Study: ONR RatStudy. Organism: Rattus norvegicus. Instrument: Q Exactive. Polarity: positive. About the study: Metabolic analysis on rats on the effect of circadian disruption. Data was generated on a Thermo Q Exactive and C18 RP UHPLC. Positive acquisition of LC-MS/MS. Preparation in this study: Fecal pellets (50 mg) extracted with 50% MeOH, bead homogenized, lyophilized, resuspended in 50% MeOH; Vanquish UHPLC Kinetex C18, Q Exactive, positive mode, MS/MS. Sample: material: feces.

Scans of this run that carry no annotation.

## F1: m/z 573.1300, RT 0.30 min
**INTENSE [>40%]** 527.1286
**MODERATE [10-40%]** 291.0382, 293.0540, 309.0490, 311.0647, 528.1321
**FAINT [<10%]** 98.9752, 131.0015, 149.0124, 158.9965, 170.9965, 173.0123, 185.0125, 189.0074, 191.0228, 194.9967, 201.0072, 203.0226, 213.0071, 215.0231, 219.0178, 231.0174, 233.0331, 249.0282, 275.0437, 335.0647, 365.0810, 455.1068

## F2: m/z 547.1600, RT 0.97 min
**INTENSE [>40%]** 301.1253, 547.1628
**FAINT [<10%]** 86.0965, 198.9935, 266.0927, 269.1469, 302.1304, 464.0295

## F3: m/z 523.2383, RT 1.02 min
**INTENSE [>40%]** 523.2388
**MODERATE [10-40%]** 275.1100, 335.1302
**FAINT [<10%]** 77.0004, 209.8750, 231.0838, 366.9840

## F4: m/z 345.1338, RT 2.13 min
**INTENSE [>40%]** 137.0599
**MODERATE [10-40%]** 86.0966, 187.1444
**FAINT [<10%]** 74.0604, 101.0711, 138.0633, 161.0600, 175.0756, 191.0705, 215.1395, 253.0861, 265.0859, 267.1015, 277.0865, 285.1115, 309.1119

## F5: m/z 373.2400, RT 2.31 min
**INTENSE [>40%]** 86.0967, 157.1339
**MODERATE [10-40%]** 132.1021, 185.1288, 189.1236, 215.1395, 242.1503, 243.1339
**FAINT [<10%]** 70.0655, 72.0812, 84.0446, 84.0810, 87.0999, 102.0549, 131.1181, 143.1181, 158.1376, 171.1129, 186.1323, 195.0294, 197.1288, 225.1234, 312.1917, 328.1583

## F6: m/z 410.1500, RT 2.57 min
**INTENSE [>40%]** 209.0447, 345.0974
**MODERATE [10-40%]** 123.0441, 135.0442, 137.0598, 148.0520, 149.0600, 165.0548, 169.0497, 181.0497, 185.0446, 211.0603, 227.0553, 303.0859, 333.0971, 346.1007, 363.1081
**FAINT [<10%]** 86.0966, 120.0808, 147.0441, 151.0391, 153.0549, 163.0394, 183.0652, 193.0498, 210.0482, 239.0544, 304.0895

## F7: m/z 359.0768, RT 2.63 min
**INTENSE [>40%]** 86.0966
**MODERATE [10-40%]** 199.1806, 227.1757
**FAINT [<10%]** 87.0999, 89.0597, 126.0914, 132.1021, 147.0442, 148.0520, 149.0600, 165.0182, 193.0133, 195.0291, 200.1842, 228.1791, 245.1861, 359.0768

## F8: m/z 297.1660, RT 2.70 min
**INTENSE [>40%]** 297.1660
**MODERATE [10-40%]** 107.0493, 139.0506
**FAINT [<10%]** 67.0545, 81.0701, 83.0854, 93.0698, 95.0858, 105.0696, 107.0852, 109.1012, 113.0595, 121.0647, 145.1008, 161.0959, 175.1114, 197.1321, 215.1425, 228.1271, 232.9283, 233.1535, 237.1304, 243.1387, 246.0456, 251.1782, 261.1475, 264.1468, 279.1570

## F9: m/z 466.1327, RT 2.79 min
**INTENSE [>40%]** 361.1440
**MODERATE [10-40%]** 86.0967, 236.0598, 254.0702, 343.1332, 362.1473, 379.1549
**FAINT [<10%]** 70.0655, 72.0812, 95.0856, 99.0806, 107.0856, 109.1014, 115.0757, 120.0809, 133.0648, 173.1297, 180.1028, 200.0597, 202.0840, 255.0737, 303.0837, 327.1682, 344.1380, 380.1576, 384.1577, 413.3079, 443.1159

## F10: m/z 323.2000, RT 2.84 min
**INTENSE [>40%]** 108.0809, 168.1021, 180.1021
**MODERATE [10-40%]** 166.0865, 169.1056, 305.1858
**FAINT [<10%]** 95.0857, 109.0843, 124.0758, 138.0914, 150.0916, 156.1022, 181.1054, 245.1653, 306.1881

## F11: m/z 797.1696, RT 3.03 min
**INTENSE [>40%]** 395.0742, 425.0849
**MODERATE [10-40%]** 229.0110, 396.0772, 426.0879
**FAINT [<10%]** 70.0656, 86.0965, 148.0514, 180.1024, 209.0449, 373.0924, 395.2413

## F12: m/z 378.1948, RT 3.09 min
**INTENSE [>40%]** 215.1799
**MODERATE [10-40%]** 216.1832, 297.1516
**FAINT [<10%]** 133.1013, 145.1013, 156.0770, 159.1170, 261.1850, 298.1550, 343.1577, 361.1084

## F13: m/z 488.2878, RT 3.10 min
**INTENSE [>40%]** 196.1082
**MODERATE [10-40%]** 178.0977, 488.2872
**FAINT [<10%]** 110.0714, 179.1012, 180.1021, 184.1083, 197.1118

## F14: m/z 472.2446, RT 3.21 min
**INTENSE [>40%]** 180.1021
**MODERATE [10-40%]** 181.1055, 303.1700, 347.1607
**FAINT [<10%]** 124.0758, 168.0658, 304.1733, 348.1638, 472.2443

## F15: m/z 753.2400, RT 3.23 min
**INTENSE [>40%]** 180.1022, 299.1386
**MODERATE [10-40%]** 168.1022, 293.1860, 300.1421, 367.2096, 461.0693
**FAINT [<10%]** 108.0809, 126.0916, 162.0681, 181.1055, 305.1857, 337.0701, 337.1989, 387.1069, 387.1795, 462.0724

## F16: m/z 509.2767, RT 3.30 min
**INTENSE [>40%]** 180.1021
**MODERATE [10-40%]** 144.0809, 168.1021, 217.0975
**FAINT [<10%]** 126.0915, 145.0844, 181.1055, 293.1857, 305.1856

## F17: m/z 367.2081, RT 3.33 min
**INTENSE [>40%]** 367.2094
**MODERATE [10-40%]** 109.1014, 145.1014, 267.1738, 269.1895, 285.1846, 303.1951, 331.1903, 349.2012
**FAINT [<10%]** 81.0702, 95.0857, 107.0857, 119.0856, 121.1013, 133.1013, 147.0806, 147.1165, 159.1172, 199.1487, 227.1437, 251.1799, 287.2001, 305.1755, 313.1793, 315.1954, 331.2269, 333.2062, 349.2378

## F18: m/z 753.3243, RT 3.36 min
**INTENSE [>40%]** 367.2097, 387.1079
**MODERATE [10-40%]** 162.0678, 180.1022, 299.1386, 337.0707, 368.2122
**FAINT [<10%]** 70.0656, 86.0968, 131.0496, 137.0601, 161.0600, 163.0741, 168.1019, 181.1060, 207.0285, 293.1844, 313.1790, 331.1908, 338.0735, 349.2008, 365.1942, 366.1960, 367.1708, 373.1989, 388.1106, 409.0893, 461.0694

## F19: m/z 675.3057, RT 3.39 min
**INTENSE [>40%]** 180.1021, 383.1276
**MODERATE [10-40%]** 384.1306
**FAINT [<10%]** 122.0601, 126.0914, 166.0863, 179.0943, 181.1056, 305.1858, 345.1809, 470.2655, 471.2693

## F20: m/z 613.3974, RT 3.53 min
**INTENSE [>40%]** 182.1177, 307.2013
**MODERATE [10-40%]** 122.0965, 164.1072, 180.1020, 247.1806, 308.2045
**FAINT [<10%]** 126.0914, 181.1076, 183.1211, 248.1837, 289.1909

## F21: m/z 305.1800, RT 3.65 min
**INTENSE [>40%]** 180.1021
**MODERATE [10-40%]** 164.0708, 173.1328, 181.1055, 213.1641
**FAINT [<10%]** 55.0548, 81.0699, 83.0859, 95.0857, 105.0699, 107.0856, 109.1013, 120.0808, 121.1013, 124.0758, 126.0915, 138.0915, 149.0961, 157.1014, 159.1171, 171.1167, 182.0809, 215.1194, 224.1247, 231.1748, 241.1592, 259.1696, 287.2006

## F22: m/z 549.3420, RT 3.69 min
**INTENSE [>40%]** 300.1826
**MODERATE [10-40%]** 299.1751, 301.1863, 425.2668, 549.3414
**FAINT [<10%]** 227.1544, 424.2600, 426.2711

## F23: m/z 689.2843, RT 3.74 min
**INTENSE [>40%]** 180.1021, 397.1068
**MODERATE [10-40%]** 181.1054, 398.1093
**FAINT [<10%]** 126.0915, 137.0601, 284.1150, 299.1383, 305.1856, 315.1346, 341.1721

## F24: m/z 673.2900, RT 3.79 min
**INTENSE [>40%]** 180.1021, 381.1121
**MODERATE [10-40%]** 382.1151
**FAINT [<10%]** 126.0913, 181.1055, 299.1387, 305.1855

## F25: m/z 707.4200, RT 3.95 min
**INTENSE [>40%]** 355.1886, 375.2148
**MODERATE [10-40%]** 337.1777, 356.1922, 357.2046, 373.1995, 374.2026, 376.2178
**FAINT [<10%]** 137.0598, 180.1018, 297.1855, 338.1807, 355.2460

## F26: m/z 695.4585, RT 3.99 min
**INTENSE [>40%]** 313.1794, 315.1955, 331.1904
**MODERATE [10-40%]** 203.1068, 251.1796, 269.1899, 283.1692, 316.1990, 329.1748, 332.1933, 345.1700
**FAINT [<10%]** 159.0807, 185.0963, 217.0861, 237.1640, 252.1825, 267.1743, 270.1935, 284.1724, 285.1482, 285.1837, 297.1848, 314.1827, 329.2442, 330.1782, 332.2238, 346.1709, 346.2077

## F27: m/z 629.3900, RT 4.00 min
**INTENSE [>40%]** 251.1796, 269.1899, 315.1954
**MODERATE [10-40%]** 150.0915, 195.1169, 270.1933, 297.1845, 313.1794, 314.1827, 316.1988
**FAINT [<10%]** 145.1015, 151.0950, 157.1015, 168.1019, 175.1119, 180.1022, 185.0963, 189.1275, 209.1327, 213.1277, 223.1481, 252.1830, 275.1752, 276.1785, 279.1740, 293.1853, 298.1876, 331.1906

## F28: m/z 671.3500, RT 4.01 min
**INTENSE [>40%]** 355.1886
**MODERATE [10-40%]** 337.1776, 339.1571, 356.1921
**FAINT [<10%]** 137.0598, 180.1020, 216.1026, 234.1126, 269.1900, 313.1805, 315.1966, 320.1007, 321.1453, 322.1498, 338.1804, 340.1609, 341.1718, 341.2098, 353.1729, 354.1769

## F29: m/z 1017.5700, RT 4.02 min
**INTENSE [>40%]** 355.1886
**MODERATE [10-40%]** 337.1776, 353.1723, 356.1920
**FAINT [<10%]** 338.1808, 354.1783, 357.2024

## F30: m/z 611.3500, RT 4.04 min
**INTENSE [>40%]** 180.1022
**MODERATE [10-40%]** 319.1655, 343.1659, 361.1760, 468.2493, 486.2603
**FAINT [<10%]** 55.0548, 83.0858, 126.0912, 166.0861, 168.1023, 181.0504, 181.1052, 301.1547, 303.1696, 305.1841, 320.1672, 344.1729, 362.1802, 469.2505, 487.2650, 611.3441
